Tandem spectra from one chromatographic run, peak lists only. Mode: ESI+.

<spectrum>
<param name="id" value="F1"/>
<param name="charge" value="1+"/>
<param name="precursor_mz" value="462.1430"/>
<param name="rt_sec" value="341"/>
<m_z>402.960 444.023 291.937 362.907 386.874 404.940 309.947 292.889 420.965 367.916 274.875 401.978 380.914 268.920</m_z>
<int>100 79 75 51 41 29 21 21 17 16 15 12 12 11</int>
</spectrum>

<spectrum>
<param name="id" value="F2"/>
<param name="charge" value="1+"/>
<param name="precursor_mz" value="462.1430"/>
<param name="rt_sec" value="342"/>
<m_z>445.056 367.875 444.051 420.876 453.109 427.216 385.936 402.903 348.092 432.166 453.743 368.954 402.272 426.248</m_z>
<int>100 26 21 20 7 5 4 4 4 4 4 3 3 2</int>
</spectrum>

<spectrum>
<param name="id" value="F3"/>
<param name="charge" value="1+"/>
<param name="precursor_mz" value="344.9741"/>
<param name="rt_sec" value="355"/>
<m_z>327.113 328.188 326.116 250.901 328.967 309.175 315.176 304.024 248.916 285.113 299.160 317.133 155.142 283.238</m_z>
<int>100 18 17 12 11 3 3 3 3 3 3 2 2 2</int>
</spectrum>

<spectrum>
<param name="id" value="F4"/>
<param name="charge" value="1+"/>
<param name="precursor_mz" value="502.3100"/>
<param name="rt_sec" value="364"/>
<m_z>291.937 362.907 385.918 133.084 158.963 290.939 409.101 121.028 485.125 289.937 257.033 147.807 295.099 314.238</m_z>
<int>100 92 88 74 71 65 62 56 50 41 37 36 35 34</int>
</spectrum>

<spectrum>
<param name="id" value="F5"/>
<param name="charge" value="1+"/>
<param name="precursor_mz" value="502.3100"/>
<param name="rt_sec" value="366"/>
<m_z>461.905 485.168 460.895 484.207 361.290 479.955 478.977 485.941 493.930 467.290 407.866 493.063 388.013 389.099</m_z>
<int>100 87 74 38 25 17 14 13 13 12 12 11 10 9</int>
</spectrum>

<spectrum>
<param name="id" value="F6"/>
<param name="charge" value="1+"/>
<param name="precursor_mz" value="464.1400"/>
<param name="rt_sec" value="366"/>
<m_z>404.937 445.998 364.903 388.872 293.933 252.908 346.895 276.877 386.039 270.918 387.909 234.900 345.935 429.994</m_z>
<int>100 53 44 43 34 17 17 16 14 11 10 10 10 10</int>
</spectrum>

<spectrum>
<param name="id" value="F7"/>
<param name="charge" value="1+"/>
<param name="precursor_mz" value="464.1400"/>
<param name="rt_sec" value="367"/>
<m_z>447.042 446.054 422.835 369.911 403.947 454.942 350.035 429.242 440.977 455.896 388.018 428.275 458.036 434.250</m_z>
<int>100 69 40 32 13 10 8 8 6 5 4 4 4 3</int>
</spectrum>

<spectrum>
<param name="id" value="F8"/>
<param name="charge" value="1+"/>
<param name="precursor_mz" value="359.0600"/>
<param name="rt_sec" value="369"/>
<m_z>341.145 270.973 269.021 238.006 313.136 342.144 269.969 257.169 342.990 349.945 315.132 329.173 298.972 213.132</m_z>
<int>100 79 48 35 31 27 22 20 18 14 13 11 11 11</int>
</spectrum>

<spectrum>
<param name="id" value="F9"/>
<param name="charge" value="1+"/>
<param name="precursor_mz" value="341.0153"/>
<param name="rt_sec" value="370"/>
<m_z>323.154 323.970 271.112 324.943 326.022 322.189 295.203 195.088 246.841 281.207 265.197 305.213 227.056 277.190</m_z>
<int>100 70 49 31 29 16 13 12 12 11 10 9 9 8</int>
</spectrum>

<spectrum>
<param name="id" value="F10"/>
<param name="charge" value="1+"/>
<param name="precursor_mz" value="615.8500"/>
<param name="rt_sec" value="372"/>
<m_z>574.832 598.087 598.871 597.480 592.844 502.101 580.083 359.107 501.169 606.976 358.166 572.361 585.278 556.164</m_z>
<int>100 42 28 23 20 9 7 5 4 4 3 3 3 3</int>
</spectrum>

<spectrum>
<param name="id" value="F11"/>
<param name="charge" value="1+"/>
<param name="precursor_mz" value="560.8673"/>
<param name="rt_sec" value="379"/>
<m_z>158.902 543.208 544.158 447.080 531.360 466.872 542.334 424.853 553.000 519.706 539.121 489.203 517.249 501.221</m_z>
<int>100 62 37 35 26 26 23 21 12 12 11 10 9 9</int>
</spectrum>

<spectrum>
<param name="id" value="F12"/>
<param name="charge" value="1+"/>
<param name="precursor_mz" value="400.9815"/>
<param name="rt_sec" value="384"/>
<m_z>383.176 384.159 300.228 371.236 360.043 386.062 301.184 299.170 286.970 392.843 341.049 382.448 327.136 392.046</m_z>
<int>100 60 28 27 21 21 20 19 19 17 17 16 15 12</int>
</spectrum>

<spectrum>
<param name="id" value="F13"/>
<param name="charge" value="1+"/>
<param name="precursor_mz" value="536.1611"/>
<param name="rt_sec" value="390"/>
<m_z>299.059 281.049 149.044 415.033 344.973 359.026 167.054 221.083 223.062 341.015 239.093 520.914 395.854 326.962</m_z>
<int>100 66 46 34 26 15 15 11 10 8 6 6 4 4</int>
</spectrum>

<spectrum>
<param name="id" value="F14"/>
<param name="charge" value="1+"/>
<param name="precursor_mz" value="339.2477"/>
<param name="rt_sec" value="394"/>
<m_z>269.142 321.154 211.161 322.145 279.270 225.138 165.099 303.258 304.324 267.065 293.179 209.049 245.832 281.142</m_z>
<int>100 67 63 22 19 18 10 10 9 7 7 6 6 6</int>
</spectrum>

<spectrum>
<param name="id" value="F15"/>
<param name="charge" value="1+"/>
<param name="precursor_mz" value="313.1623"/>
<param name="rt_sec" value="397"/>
<m_z>195.095 295.056 255.119 237.186 271.186 267.139 195.958 239.101 296.152</m_z>
<int>100 38 18 3 3 2 2 2 2</int>
</spectrum>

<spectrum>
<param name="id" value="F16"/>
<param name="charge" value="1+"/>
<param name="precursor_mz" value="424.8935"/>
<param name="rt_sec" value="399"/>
<m_z>158.890 407.141 406.146 415.901 408.097 383.987 330.986 310.965 381.161 389.088 397.124 388.186 383.288 379.241</m_z>
<int>100 49 30 10 8 8 8 7 5 5 3 3 3 3</int>
</spectrum>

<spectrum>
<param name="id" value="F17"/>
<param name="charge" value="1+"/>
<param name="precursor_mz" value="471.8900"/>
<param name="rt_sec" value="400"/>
<m_z>358.016 454.930 441.199 377.897 357.066 454.141 453.222 411.171 462.521 442.256 337.018 463.433 338.072 430.658</m_z>
<int>100 45 42 42 38 36 23 12 11 11 10 9 8 8</int>
</spectrum>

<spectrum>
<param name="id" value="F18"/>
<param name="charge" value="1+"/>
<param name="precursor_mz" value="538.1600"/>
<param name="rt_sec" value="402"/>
<m_z>521.094 505.117 496.746 520.163 477.896 497.783 519.563 282.985 280.984 514.708 521.837 538.166 528.488 282.065</m_z>
<int>100 31 29 28 15 9 7 7 6 6 5 5 4 3</int>
</spectrum>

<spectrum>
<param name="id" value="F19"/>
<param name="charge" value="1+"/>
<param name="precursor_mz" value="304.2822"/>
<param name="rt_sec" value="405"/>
<m_z>287.063 286.106 122.147 269.255 211.051 256.298 241.071 190.984 276.216 277.138 264.016 258.271 259.063 245.080</m_z>
<int>100 51 14 11 11 10 8 6 6 6 5 5 5 5</int>
</spectrum>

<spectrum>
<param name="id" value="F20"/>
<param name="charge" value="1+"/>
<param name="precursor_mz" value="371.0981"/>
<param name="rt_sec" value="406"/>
<m_z>285.007 355.067 91.057 281.047 100.860 369.033 99.896</m_z>
<int>100 40 13 5 3 3 3</int>
</spectrum>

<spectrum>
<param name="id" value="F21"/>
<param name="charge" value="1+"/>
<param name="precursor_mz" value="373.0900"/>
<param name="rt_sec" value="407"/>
<m_z>287.004 285.008 91.057 286.007 357.066 301.056 270.974 268.993 283.046 244.085 235.239 335.675 148.999 195.999</m_z>
<int>100 28 18 16 9 8 7 6 4 4 3 3 3 3</int>
</spectrum>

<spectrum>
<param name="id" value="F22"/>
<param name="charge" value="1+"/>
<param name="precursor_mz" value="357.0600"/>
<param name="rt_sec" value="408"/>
<m_z>287.004 357.064 285.007 286.008 91.057 270.973 268.993 341.035 93.054</m_z>
<int>100 90 30 22 17 6 5 4 3</int>
</spectrum>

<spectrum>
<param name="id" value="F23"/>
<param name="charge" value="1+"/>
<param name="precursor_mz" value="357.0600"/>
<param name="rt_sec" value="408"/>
<m_z>268.975 266.978 267.978 339.172 286.983 341.018 340.182 271.020 285.128 134.978 286.064 257.108 206.982 269.929</m_z>
<int>100 27 19 17 10 9 5 3 3 3 3 2 2 2</int>
</spectrum>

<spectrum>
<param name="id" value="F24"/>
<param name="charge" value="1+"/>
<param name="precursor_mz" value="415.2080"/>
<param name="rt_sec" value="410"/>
<m_z>119.034 295.090 397.162 277.073 126.979 279.079 133.009 247.067 91.063 259.070 398.160</m_z>
<int>100 27 13 7 7 5 5 3 3 2 2</int>
</spectrum>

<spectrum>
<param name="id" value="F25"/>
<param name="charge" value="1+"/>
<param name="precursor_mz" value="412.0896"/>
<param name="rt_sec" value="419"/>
<m_z>412.087 394.300 395.118 323.292 377.258 393.253 329.961 298.138 403.899 366.236 384.182 370.132 370.967 299.255</m_z>
<int>100 35 34 16 9 8 7 6 6 6 5 5 5 4</int>
</spectrum>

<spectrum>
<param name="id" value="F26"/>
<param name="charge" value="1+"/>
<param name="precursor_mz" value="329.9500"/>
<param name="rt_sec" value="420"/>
<m_z>311.158 312.146 313.111 288.932 215.182 254.044 269.201 286.074 185.103 299.110 229.130 294.148 283.203 273.190</m_z>
<int>100 98 78 39 10 10 9 9 8 7 7 7 7 6</int>
</spectrum>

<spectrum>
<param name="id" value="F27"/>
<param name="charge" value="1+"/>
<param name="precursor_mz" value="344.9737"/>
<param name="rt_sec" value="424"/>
<m_z>327.113 326.237 328.198 329.003 285.045 315.108 299.149 317.142 301.104 250.952 288.321 302.917 233.181 231.094</m_z>
<int>100 21 17 12 7 5 4 4 4 4 4 3 3 3</int>
</spectrum>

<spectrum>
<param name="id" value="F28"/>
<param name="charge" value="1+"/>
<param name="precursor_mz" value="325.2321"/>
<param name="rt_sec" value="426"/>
<m_z>255.099 211.059 307.103 209.019 279.106 165.089 308.080 233.177 269.155 151.042</m_z>
<int>100 32 19 8 7 6 4 3 3 2</int>
</spectrum>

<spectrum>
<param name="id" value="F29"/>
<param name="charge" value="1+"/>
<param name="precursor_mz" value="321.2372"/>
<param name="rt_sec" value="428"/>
<m_z>251.128 303.108 291.231 221.108 304.058 275.119 293.169</m_z>
<int>100 18 10 7 6 4 2</int>
</spectrum>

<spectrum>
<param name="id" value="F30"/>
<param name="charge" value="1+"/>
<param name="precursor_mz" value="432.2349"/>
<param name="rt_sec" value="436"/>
<m_z>415.199 414.112 320.877 322.861 343.971 318.881 343.060 402.259 342.062 317.898 321.917 320.028 312.265 423.445</m_z>
<int>100 77 74 57 44 17 14 13 12 11 11 9 9 7</int>
</spectrum>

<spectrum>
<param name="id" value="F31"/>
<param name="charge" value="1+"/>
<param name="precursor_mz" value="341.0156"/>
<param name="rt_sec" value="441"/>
<m_z>323.164 324.127 325.101 322.151 285.177 326.068 270.132 305.228 281.131 171.098 295.235 271.188 251.134 267.104</m_z>
<int>100 28 15 14 12 12 12 10 9 8 8 8 6 6</int>
</spectrum>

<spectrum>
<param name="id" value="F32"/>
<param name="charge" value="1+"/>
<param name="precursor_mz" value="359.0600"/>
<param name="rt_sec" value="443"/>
<m_z>277.009 341.089 270.985 238.083 269.011 342.123 221.154 251.069 315.180 224.027 270.010 313.146 267.144 323.144</m_z>
<int>100 95 36 28 20 16 13 13 12 11 11 11 11 9</int>
</spectrum>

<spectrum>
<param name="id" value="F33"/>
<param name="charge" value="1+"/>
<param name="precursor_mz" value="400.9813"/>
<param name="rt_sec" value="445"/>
<m_z>383.217 281.121 371.171 384.093 385.916 365.179 382.389 355.180 300.186 299.127 195.137 360.071 282.145 329.128</m_z>
<int>100 32 25 23 21 20 18 17 14 14 13 11 11 10</int>
</spectrum>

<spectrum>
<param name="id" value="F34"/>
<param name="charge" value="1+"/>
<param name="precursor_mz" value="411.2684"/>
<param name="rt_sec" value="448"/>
<m_z>393.176 365.256 394.074 402.802 367.230 369.170 375.201 185.042 351.203 133.063 368.312 376.214 265.082 337.213</m_z>
<int>100 85 35 19 18 18 18 16 14 12 11 10 10 9</int>
</spectrum>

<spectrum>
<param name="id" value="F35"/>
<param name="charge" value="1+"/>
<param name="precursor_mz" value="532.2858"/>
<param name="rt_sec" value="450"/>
<m_z>514.268 515.210 502.325 523.469 504.267 497.259 445.205 516.072 490.823 418.133 472.310 427.237 491.933 486.308</m_z>
<int>100 92 54 43 31 30 20 19 19 16 15 14 14 13</int>
</spectrum>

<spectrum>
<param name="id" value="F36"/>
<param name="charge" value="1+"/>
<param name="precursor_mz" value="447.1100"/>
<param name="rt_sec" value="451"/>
<m_z>431.085 429.207 118.988 430.153 120.078 428.255 417.322 174.873 401.086 343.071 411.131 333.028 121.078 387.199</m_z>
<int>100 45 15 9 8 7 5 4 4 4 3 3 3 2</int>
</spectrum>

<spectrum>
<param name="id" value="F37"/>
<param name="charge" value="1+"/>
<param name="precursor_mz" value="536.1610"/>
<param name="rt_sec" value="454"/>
<m_z>299.060 281.049 149.044 415.033 344.974 520.914 359.026 167.054 223.062 221.083 341.015 239.093 326.963 225.042</m_z>
<int>100 64 43 35 23 21 15 15 9 9 6 5 4 3</int>
</spectrum>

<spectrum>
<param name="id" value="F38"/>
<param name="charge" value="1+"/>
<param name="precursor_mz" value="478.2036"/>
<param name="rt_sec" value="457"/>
<m_z>460.145 461.196 436.830 448.326 443.168 461.985 469.087 454.910 418.226 293.160 344.236 383.956 447.215 442.236</m_z>
<int>100 58 52 19 19 15 10 10 10 8 8 7 7 5</int>
</spectrum>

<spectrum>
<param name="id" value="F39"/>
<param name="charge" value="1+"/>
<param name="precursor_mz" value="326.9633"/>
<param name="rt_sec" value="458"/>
<m_z>309.163 251.041 281.132 308.186 269.227 256.212 267.157 233.164 297.083 253.158 271.103 211.130 310.366 291.021</m_z>
<int>100 91 22 17 10 10 9 9 8 7 7 6 6 5</int>
</spectrum>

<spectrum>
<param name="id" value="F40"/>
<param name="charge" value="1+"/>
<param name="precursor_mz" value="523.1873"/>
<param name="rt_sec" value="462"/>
<m_z>506.161 505.076 488.158 443.217 514.359 467.146 493.246 479.273 184.108 477.218 487.178 463.898 429.096 481.366</m_z>
<int>100 97 19 18 14 9 7 7 6 5 5 5 4 4</int>
</spectrum>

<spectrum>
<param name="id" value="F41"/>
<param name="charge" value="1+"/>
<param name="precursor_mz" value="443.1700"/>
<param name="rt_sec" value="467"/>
<m_z>425.166 119.042 293.056 413.198 309.052 279.066 158.902 132.994 383.205 251.084 426.220 297.087 434.353 397.067</m_z>
<int>100 53 50 50 41 31 26 18 14 11 11 10 9 9</int>
</spectrum>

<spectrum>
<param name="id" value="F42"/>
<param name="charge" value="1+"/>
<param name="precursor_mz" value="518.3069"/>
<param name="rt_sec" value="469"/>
<m_z>500.327 501.207 483.180 509.805 477.866 445.155 442.239 431.199 488.363 457.711 509.062 474.325 472.319 476.988</m_z>
<int>100 59 33 24 23 20 20 16 13 13 12 12 12 11</int>
</spectrum>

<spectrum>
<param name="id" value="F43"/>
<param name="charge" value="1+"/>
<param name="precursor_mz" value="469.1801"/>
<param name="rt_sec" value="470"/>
<m_z>451.161 355.025 452.293 439.262 460.846 425.299 433.315 408.976 460.108 434.299 423.121 335.085 395.401 341.072</m_z>
<int>100 39 38 15 13 12 11 10 9 8 7 7 6 6</int>
</spectrum>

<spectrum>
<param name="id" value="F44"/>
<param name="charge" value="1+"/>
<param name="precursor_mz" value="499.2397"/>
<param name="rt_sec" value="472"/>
<m_z>481.170 431.283 482.157 191.095 499.244 464.331 457.908 469.306 463.042 490.898 490.183 443.306 413.211 459.297</m_z>
<int>100 87 55 34 25 22 17 16 15 14 12 11 10 9</int>
</spectrum>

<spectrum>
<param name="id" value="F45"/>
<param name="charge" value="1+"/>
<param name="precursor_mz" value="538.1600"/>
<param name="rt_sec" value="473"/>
<m_z>521.119 520.157 505.078 282.995 519.394 529.602 281.037 521.978 522.969 496.940 479.244 433.351 477.722 503.231</m_z>
<int>100 38 32 11 8 6 6 5 4 3 3 3 2 2</int>
</spectrum>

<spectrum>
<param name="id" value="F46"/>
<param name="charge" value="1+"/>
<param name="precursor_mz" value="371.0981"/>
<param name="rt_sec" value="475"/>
<m_z>285.007 355.067 91.057 268.976 266.997 299.059 281.049 149.044 339.035</m_z>
<int>100 39 13 7 6 6 3 3 3</int>
</spectrum>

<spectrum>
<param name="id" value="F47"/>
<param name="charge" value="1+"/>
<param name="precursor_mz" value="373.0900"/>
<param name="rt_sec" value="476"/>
<m_z>287.004 285.007 91.057 286.008 357.063 268.994 270.973 301.057 283.047 93.054 149.044 111.043 341.031 267.997</m_z>
<int>100 24 23 18 11 9 9 7 6 5 4 3 3 3</int>
</spectrum>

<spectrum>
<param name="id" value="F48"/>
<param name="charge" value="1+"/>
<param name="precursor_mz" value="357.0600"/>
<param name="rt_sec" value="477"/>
<m_z>287.005 357.065 286.008 285.008 91.057 270.974 268.993 269.976 341.033 108.044 93.054 92.057 267.997 266.996</m_z>
<int>100 91 50 39 18 8 6 4 4 3 3 2 2 2</int>
</spectrum>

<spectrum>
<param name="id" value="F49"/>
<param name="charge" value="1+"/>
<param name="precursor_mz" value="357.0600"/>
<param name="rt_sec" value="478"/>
<m_z>268.964 267.959 266.980 339.148 357.059 287.078 341.023 340.134 285.070 311.141 286.039 270.942 313.142 327.091</m_z>
<int>100 30 27 26 21 10 8 6 5 3 3 3 3 3</int>
</spectrum>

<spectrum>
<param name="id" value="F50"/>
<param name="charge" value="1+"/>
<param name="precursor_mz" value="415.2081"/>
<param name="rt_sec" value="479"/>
<m_z>119.049 295.076 397.192 126.964 277.080 132.993 279.089 247.048 398.130 91.066 227.040 415.203 117.036</m_z>
<int>100 29 16 8 7 6 4 3 3 3 2 2 2</int>
</spectrum>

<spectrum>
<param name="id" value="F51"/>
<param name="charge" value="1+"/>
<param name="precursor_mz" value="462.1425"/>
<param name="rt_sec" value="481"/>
<m_z>445.119 444.172 431.135 379.977 452.971 427.158 453.736 402.024 418.210 445.772 413.085 404.149 432.358 440.126</m_z>
<int>100 31 20 8 4 3 3 3 3 3 2 2 2 2</int>
</spectrum>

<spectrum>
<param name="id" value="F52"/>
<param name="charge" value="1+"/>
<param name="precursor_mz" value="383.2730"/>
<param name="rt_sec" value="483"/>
<m_z>269.108 313.111 165.020 209.020 247.106 337.181 365.153 291.146</m_z>
<int>100 52 29 26 11 6 5 3</int>
</spectrum>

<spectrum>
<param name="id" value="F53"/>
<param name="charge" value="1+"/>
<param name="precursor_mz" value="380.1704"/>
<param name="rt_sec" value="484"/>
<m_z>299.015 265.175 309.201 180.978 198.989 107.966 242.952 165.084 380.173 255.027 310.204 268.977 148.162 142.878</m_z>
<int>100 23 23 15 14 13 10 10 9 9 9 7 7 7</int>
</spectrum>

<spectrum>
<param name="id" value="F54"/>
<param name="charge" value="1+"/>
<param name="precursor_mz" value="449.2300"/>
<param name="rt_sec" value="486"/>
<m_z>432.210 393.065 431.165 433.096 315.105 419.259 403.152 440.928 389.249 414.247 413.315 439.961 406.916 335.213</m_z>
<int>100 100 88 27 16 13 12 11 9 8 7 7 7 6</int>
</spectrum>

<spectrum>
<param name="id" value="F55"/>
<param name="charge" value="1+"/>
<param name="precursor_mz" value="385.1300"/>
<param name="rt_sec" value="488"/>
<m_z>165.087 166.091 270.173 269.170 209.113 210.117 248.168 166.081 220.971 263.043 247.165 314.199 338.236 181.118</m_z>
<int>100 44 39 24 13 9 8 7 6 6 5 5 4 4</int>
</spectrum>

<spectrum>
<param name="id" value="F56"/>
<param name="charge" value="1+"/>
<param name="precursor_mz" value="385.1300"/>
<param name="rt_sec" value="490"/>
<m_z>302.990 270.119 220.894 269.119 314.128 367.155 165.010 313.140 209.016 210.008 271.130 166.012</m_z>
<int>100 16 11 9 8 7 4 3 3 3 3 3</int>
</spectrum>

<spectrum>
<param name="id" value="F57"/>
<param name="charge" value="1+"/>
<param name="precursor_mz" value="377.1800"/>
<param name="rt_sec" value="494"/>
<m_z>360.138 307.181 359.171 263.197 331.183 361.117 321.046 339.254 341.256 349.212 342.227 345.183 333.235 369.090</m_z>
<int>100 31 25 13 10 5 5 4 3 2 2 2 2 2</int>
</spectrum>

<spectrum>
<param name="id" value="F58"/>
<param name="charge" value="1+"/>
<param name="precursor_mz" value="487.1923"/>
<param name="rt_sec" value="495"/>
<m_z>119.023 469.172 470.112 441.133 443.230 478.517 351.085 251.185 417.312 367.088 451.290 457.208 371.301 415.187</m_z>
<int>100 36 7 5 5 5 4 4 3 3 3 3 3 3</int>
</spectrum>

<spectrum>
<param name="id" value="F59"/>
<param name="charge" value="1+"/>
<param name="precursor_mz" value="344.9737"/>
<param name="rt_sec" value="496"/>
<m_z>327.072 288.286 326.071 317.094 268.978 327.161 285.143 309.063 233.149 120.965 185.115 249.143 308.058 269.976</m_z>
<int>100 59 46 28 21 21 19 19 17 17 16 15 15 15</int>
</spectrum>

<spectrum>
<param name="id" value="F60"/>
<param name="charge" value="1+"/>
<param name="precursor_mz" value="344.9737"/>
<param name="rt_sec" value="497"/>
<m_z>327.117 328.096 326.090 309.161 328.938 285.071 241.054 301.167 299.163 310.238 313.102 213.002 315.096 289.245</m_z>
<int>100 18 17 10 10 8 7 6 5 5 5 4 4 4</int>
</spectrum>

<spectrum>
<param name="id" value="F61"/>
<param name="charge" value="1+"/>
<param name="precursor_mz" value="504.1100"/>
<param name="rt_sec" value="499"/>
<m_z>504.115 108.044 119.085 133.064 411.057 121.028 485.123 486.102 135.080 395.063 173.094 220.970 419.275 203.089</m_z>
<int>100 22 13 4 4 3 3 3 3 3 2 2 1 1</int>
</spectrum>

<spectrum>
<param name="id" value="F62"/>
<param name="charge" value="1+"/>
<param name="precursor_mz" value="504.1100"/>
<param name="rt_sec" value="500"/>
<m_z>487.203 486.256 469.281 431.204 495.560 385.158 485.274 443.397 492.745 460.308 445.222</m_z>
<int>100 15 15 15 5 4 4 3 3 2 2</int>
</spectrum>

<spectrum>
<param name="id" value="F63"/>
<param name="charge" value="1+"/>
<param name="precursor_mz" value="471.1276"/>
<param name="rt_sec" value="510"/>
<m_z>453.203 441.275 454.224 401.206 371.149 411.309 462.077 425.154 427.315 415.186 119.116 462.797 443.295 452.252</m_z>
<int>100 57 27 25 18 17 15 13 11 10 10 10 9 7</int>
</spectrum>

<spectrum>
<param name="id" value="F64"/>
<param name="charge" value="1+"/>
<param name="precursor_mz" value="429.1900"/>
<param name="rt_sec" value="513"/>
<m_z>119.049 340.980 411.176 318.981 279.155</m_z>
<int>100 14 11 4 3</int>
</spectrum>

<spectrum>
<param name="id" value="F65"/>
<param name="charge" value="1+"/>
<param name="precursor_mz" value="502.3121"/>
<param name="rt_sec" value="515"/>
<m_z>485.223 484.168 472.195 361.262 493.396 429.204 467.221 459.243 426.265 415.291 442.261 456.117 458.256 308.998</m_z>
<int>100 95 50 46 35 28 18 16 15 14 12 12 12 11</int>
</spectrum>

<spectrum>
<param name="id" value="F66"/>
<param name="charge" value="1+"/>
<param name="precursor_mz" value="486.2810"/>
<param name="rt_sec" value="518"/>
<m_z>468.204 336.106 469.166 352.101 318.057 207.030 119.018 399.306 450.301 477.144 238.074 451.295 334.102 218.012</m_z>
<int>100 70 68 68 42 26 18 17 16 12 12 10 8 8</int>
</spectrum>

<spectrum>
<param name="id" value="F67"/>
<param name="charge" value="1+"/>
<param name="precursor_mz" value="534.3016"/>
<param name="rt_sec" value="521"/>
<m_z>517.211 516.296 499.241 525.156 489.377 447.263 517.992 504.277 492.734 490.325 528.051 475.112 491.322 529.012</m_z>
<int>100 45 23 16 7 6 6 5 5 5 4 4 4 4</int>
</spectrum>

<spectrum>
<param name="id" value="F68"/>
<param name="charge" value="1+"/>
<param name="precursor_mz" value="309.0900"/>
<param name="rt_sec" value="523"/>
<m_z>291.148 133.046 253.078 235.083 159.088 249.063 263.222 281.068 227.172 233.198 279.262 292.093 221.179 273.268</m_z>
<int>100 14 12 9 9 8 8 8 6 5 5 4 4 4</int>
</spectrum>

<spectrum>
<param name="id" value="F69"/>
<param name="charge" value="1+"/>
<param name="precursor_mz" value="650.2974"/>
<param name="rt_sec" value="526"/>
<m_z>633.276 632.358 615.312 465.402 606.314 587.249 631.550 569.261 634.204 641.052 607.315 457.212 594.251 552.422</m_z>
<int>100 91 84 29 26 25 19 17 17 16 15 12 12 11</int>
</spectrum>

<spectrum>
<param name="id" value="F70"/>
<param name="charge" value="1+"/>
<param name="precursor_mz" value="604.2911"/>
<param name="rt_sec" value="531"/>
<m_z>569.274 513.211 587.268 531.159 485.220 586.247 469.244 543.275 265.184 487.209 467.161 525.314 375.164 319.203</m_z>
<int>100 57 54 16 11 10 7 6 6 5 4 4 3 2</int>
</spectrum>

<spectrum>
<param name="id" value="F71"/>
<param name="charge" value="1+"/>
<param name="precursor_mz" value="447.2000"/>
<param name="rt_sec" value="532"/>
<m_z>119.019 150.993 431.055 429.206 327.061 279.052 430.158 132.962 413.182 295.040 251.078 309.054 253.124 277.154</m_z>
<int>100 38 29 21 20 19 15 13 12 10 8 7 6 6</int>
</spectrum>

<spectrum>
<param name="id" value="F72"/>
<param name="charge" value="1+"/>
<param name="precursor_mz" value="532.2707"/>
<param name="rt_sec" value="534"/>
<m_z>515.241 497.210 514.270 441.212 523.481 504.194 411.085 459.087 453.304 496.246 502.279 413.260 397.140 472.251</m_z>
<int>100 74 39 14 12 9 9 9 8 6 6 5 5 4</int>
</spectrum>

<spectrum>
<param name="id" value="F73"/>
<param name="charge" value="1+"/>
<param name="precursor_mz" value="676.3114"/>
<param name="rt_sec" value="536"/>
<m_z>658.196 659.314 603.269 641.323 541.273 632.419 578.354 557.275 630.391 615.347 667.249 640.675 491.432 585.337</m_z>
<int>100 90 38 27 16 14 10 10 10 10 10 9 8 8</int>
</spectrum>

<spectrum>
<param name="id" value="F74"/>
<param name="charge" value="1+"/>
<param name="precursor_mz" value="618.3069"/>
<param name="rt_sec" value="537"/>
<m_z>601.285 583.285 600.191 507.336 504.027 487.210 609.956 486.175 574.346 582.134 588.188 555.334 572.377 609.139</m_z>
<int>100 91 70 11 9 9 9 9 9 8 8 7 7 7</int>
</spectrum>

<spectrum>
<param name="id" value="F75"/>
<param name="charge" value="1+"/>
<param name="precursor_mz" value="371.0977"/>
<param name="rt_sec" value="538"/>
<m_z>285.007 355.066 91.057 268.977 266.997 299.058 149.043 281.049 339.035</m_z>
<int>100 40 13 7 6 6 4 3 2</int>
</spectrum>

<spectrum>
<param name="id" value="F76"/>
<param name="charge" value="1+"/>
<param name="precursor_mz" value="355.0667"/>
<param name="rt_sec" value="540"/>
<m_z>266.961 337.192 284.991 339.017 325.048 268.933</m_z>
<int>100 14 11 6 3 3</int>
</spectrum>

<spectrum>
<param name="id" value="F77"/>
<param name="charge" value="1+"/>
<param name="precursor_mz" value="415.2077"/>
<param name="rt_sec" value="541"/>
<m_z>119.032 295.066 397.165 398.143 126.977 277.039 230.079 132.988 229.011 279.152 247.141 259.169 91.081</m_z>
<int>100 27 15 14 7 7 6 5 5 4 3 3 3</int>
</spectrum>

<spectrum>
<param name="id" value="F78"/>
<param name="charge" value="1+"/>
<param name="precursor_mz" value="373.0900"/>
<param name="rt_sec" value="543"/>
<m_z>287.004 357.064 273.120 337.232 285.007 286.008 91.057 109.100 211.073 270.973 237.143 268.993 355.197 316.317</m_z>
<int>100 50 45 42 28 18 15 10 8 7 7 6 5 5</int>
</spectrum>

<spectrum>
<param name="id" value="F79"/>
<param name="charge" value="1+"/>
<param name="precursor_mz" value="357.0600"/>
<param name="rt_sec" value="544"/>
<m_z>287.005 357.065 286.008 285.008 91.057 270.973 108.044 268.993 93.053 341.034 269.976 92.057</m_z>
<int>100 88 35 32 16 8 7 6 3 3 2 2</int>
</spectrum>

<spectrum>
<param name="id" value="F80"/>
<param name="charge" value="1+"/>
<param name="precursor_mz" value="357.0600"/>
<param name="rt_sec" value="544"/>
<m_z>268.960 339.168 266.978 267.988 321.226 311.188 341.044 286.997 340.106 297.279 301.085 329.168 338.361 283.183</m_z>
<int>100 60 29 23 21 17 12 11 9 8 7 7 5 5</int>
</spectrum>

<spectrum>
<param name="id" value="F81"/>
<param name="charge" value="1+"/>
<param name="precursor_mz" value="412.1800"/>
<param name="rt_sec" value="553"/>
<m_z>395.121 227.030 394.212 209.062 132.988 244.055 134.075 356.115 243.125 262.059 238.119 318.066 294.105 245.049</m_z>
<int>100 66 20 18 11 7 6 6 4 4 3 3 3 2</int>
</spectrum>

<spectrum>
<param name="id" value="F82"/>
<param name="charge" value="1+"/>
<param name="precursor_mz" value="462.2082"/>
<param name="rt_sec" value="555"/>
<m_z>445.150 444.185 427.187 431.274 418.248 416.156 452.979 402.155 311.134 432.399 379.965 406.231</m_z>
<int>100 33 11 6 4 3 3 2 2 2 2 2</int>
</spectrum>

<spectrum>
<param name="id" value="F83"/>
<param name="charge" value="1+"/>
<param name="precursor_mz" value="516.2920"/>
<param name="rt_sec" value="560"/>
<m_z>499.172 498.165 481.257 460.244 470.240 473.249 486.214 507.064 405.074 507.929 456.283 459.298 442.214 429.204</m_z>
<int>100 95 40 37 21 18 17 14 13 9 9 8 8 7</int>
</spectrum>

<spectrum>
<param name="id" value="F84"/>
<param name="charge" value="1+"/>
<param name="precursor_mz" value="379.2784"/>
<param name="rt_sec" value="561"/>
<m_z>265.163 309.169 361.159 333.205 303.202 349.310 362.087 343.229 233.096 323.096 351.179 227.038 266.168</m_z>
<int>100 56 24 14 12 9 8 5 4 4 3 3 2</int>
</spectrum>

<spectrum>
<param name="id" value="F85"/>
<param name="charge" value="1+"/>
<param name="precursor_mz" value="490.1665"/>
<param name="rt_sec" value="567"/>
<m_z>473.189 472.161 444.168 340.075 427.168 279.063 455.177 281.088 119.052 409.202 132.975 413.156 431.206 339.085</m_z>
<int>100 48 26 15 14 12 8 6 6 5 5 5 3 3</int>
</spectrum>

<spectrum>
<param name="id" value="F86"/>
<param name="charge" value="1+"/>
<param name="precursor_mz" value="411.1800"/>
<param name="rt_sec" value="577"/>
<m_z>133.064 111.043 243.100 237.110 317.115 211.074 93.033 355.173 305.115 265.120 261.110</m_z>
<int>100 27 9 5 5 5 5 4 3 3 2</int>
</spectrum>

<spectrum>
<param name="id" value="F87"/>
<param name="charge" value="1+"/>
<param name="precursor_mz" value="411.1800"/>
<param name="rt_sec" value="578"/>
<m_z>133.000 243.052 393.206 261.068 411.179 355.155 317.081 111.007 293.139 265.079 237.093 305.141 277.147 365.184</m_z>
<int>100 62 49 24 19 15 12 11 11 9 7 6 6 5</int>
</spectrum>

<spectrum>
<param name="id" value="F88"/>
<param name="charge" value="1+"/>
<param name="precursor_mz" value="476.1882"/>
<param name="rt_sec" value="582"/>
<m_z>119.025 430.188 399.151 459.214 458.226 279.096 420.215 251.127 413.201 441.205 356.070 267.119 297.083 400.153</m_z>
<int>100 87 76 65 34 31 31 26 24 19 15 13 12 9</int>
</spectrum>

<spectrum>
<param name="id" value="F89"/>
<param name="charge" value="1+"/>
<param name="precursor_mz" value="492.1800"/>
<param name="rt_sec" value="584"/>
<m_z>475.252 474.266 483.166 457.253 476.031 446.253 358.040 297.145 483.844 429.201 119.095 436.154 447.251 135.079</m_z>
<int>100 71 31 28 17 17 14 11 10 10 9 9 8 8</int>
</spectrum>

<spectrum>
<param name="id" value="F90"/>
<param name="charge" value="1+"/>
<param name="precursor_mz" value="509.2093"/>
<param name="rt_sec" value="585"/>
<m_z>492.180 381.132 491.227 509.214 453.179 474.165 424.164 481.196 465.204 463.216 411.183 490.409 473.231 341.067</m_z>
<int>100 77 73 39 37 18 17 9 9 8 7 7 6 6</int>
</spectrum>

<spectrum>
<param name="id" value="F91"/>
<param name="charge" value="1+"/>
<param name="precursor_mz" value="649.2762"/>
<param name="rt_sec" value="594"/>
<m_z>558.220 576.232 530.196 632.336 614.293 631.416 512.201 514.275 532.250 588.378 420.143 575.559 589.433 630.532</m_z>
<int>100 81 58 48 36 35 35 23 18 12 11 9 6 6</int>
</spectrum>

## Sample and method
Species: Homo sapiens
MS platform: LTQ Orbitrap Velos
Preparation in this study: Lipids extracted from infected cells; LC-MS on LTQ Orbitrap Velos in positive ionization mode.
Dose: MOI 5
Time: 36 h post-infection
Treatment: icSARS-CoV delta ORF6 mutant infection
Method: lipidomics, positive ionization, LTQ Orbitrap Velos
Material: cells
Strain: 2B4
Project: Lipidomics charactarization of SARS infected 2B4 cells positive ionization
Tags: proteomics
MassIVE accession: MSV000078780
